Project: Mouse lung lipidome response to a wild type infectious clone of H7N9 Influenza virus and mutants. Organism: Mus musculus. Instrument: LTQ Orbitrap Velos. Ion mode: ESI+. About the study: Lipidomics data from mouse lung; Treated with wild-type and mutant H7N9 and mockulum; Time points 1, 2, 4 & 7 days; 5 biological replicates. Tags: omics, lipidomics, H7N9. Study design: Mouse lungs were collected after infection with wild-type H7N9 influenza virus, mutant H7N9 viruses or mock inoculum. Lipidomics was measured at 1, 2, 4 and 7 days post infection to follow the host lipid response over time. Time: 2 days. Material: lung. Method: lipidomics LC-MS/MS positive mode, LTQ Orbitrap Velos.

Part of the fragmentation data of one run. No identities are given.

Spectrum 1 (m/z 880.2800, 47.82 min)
352.389; 25 / 355.039; 71 / 356.051; 44 / 357.119; 66 / 371.243; 17 / 372.995; 17 / 431.096; 19 / 445.195; 23 / 446.253; 19 / 447.286; 21 / 505.135; 20 / 579.153; 18 / 635.653; 25 / 636.581; 87 / 793.507; 100 / 817.233; 76 / 820.601; 62 / 821.581; 19 / 834.903; 18 / 835.634; 16 / 861.819; 20 / 862.778; 44

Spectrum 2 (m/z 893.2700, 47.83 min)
258.094; 35 / 345.273; 25 / 564.117; 23 / 605.948; 25 / 629.639; 42 / 630.595; 86 / 636.789; 49 / 685.962; 34 / 701.482; 23 / 707.583; 71 / 708.708; 27 / 727.874; 38 / 729.706; 43 / 782.624; 25 / 805.578; 23 / 811.735; 29 / 816.044; 31 / 830.720; 28 / 833.701; 33 / 834.651; 31 / 874.698; 100 / 875.874; 80

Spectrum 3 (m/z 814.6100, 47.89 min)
183.981; 10 / 627.682; 4 / 628.615; 7 / 629.577; 100 / 630.515; 2 / 673.554; 12 / 756.571; 5 / 796.697; 3

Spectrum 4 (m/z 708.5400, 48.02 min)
124.999; 3 / 184.073; 100 / 185.076; 26 / 186.077; 12

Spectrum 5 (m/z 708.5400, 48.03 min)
184.013; 100 / 184.983; 31 / 185.946; 14

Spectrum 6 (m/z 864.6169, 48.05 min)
96.010; 6 / 100.869; 5 / 104.107; 6 / 146.981; 16 / 166.813; 6 / 184.073; 100 / 207.998; 11 / 237.062; 26 / 331.733; 5 / 468.165; 5 / 523.463; 9 / 542.689; 6 / 545.452; 11 / 576.027; 4 / 665.450; 5 / 669.443; 10 / 728.502; 5 / 821.406; 5

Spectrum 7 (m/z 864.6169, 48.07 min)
184.047; 6 / 207.896; 8 / 355.057; 8 / 540.760; 7 / 563.071; 22 / 651.592; 9 / 653.126; 8 / 653.780; 7 / 679.672; 76 / 723.770; 11 / 728.706; 100 / 729.729; 6 / 743.638; 7 / 777.505; 11 / 779.583; 21 / 785.309; 7 / 801.205; 36 / 805.457; 19 / 806.614; 44 / 819.982; 7 / 832.799; 6 / 846.655; 47

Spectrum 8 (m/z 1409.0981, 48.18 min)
703.579; 55 / 704.605; 58 / 705.661; 4 / 706.568; 73 / 707.570; 70 / 717.692; 5 / 718.659; 4 / 720.565; 6 / 721.663; 7 / 887.796; 3 / 889.611; 79 / 890.590; 100 / 1351.079; 3

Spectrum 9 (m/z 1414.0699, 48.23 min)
706.557; 58 / 707.580; 100 / 708.557; 59 / 720.578; 9 / 721.600; 16 / 722.651; 10 / 889.623; 2 / 890.630; 6 / 891.709; 4 / 1355.090; 5

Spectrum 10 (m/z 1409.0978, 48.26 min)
703.608; 62 / 706.555; 76 / 707.533; 3 / 717.622; 3 / 720.670; 8 / 889.610; 100

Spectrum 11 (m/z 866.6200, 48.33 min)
184.011; 17 / 542.300; 9 / 564.276; 9 / 618.684; 10 / 625.701; 12 / 653.592; 9 / 655.708; 12 / 680.517; 15 / 681.557; 100 / 682.167; 10 / 683.561; 17 / 685.689; 10 / 728.683; 15 / 779.693; 15 / 802.998; 13 / 807.379; 60 / 808.119; 16 / 808.745; 18 / 828.717; 14 / 829.665; 9 / 848.655; 69 / 849.515; 28

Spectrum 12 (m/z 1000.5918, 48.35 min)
400.245; 53 / 480.391; 49 / 523.595; 46 / 552.538; 55 / 562.283; 45 / 645.180; 50 / 648.534; 71 / 659.395; 64 / 675.464; 70 / 708.704; 54 / 728.577; 88 / 806.576; 85 / 824.530; 61 / 883.588; 49 / 905.580; 46 / 913.708; 75 / 919.574; 51 / 920.651; 75 / 941.111; 76 / 941.776; 99 / 963.134; 57 / 964.792; 100
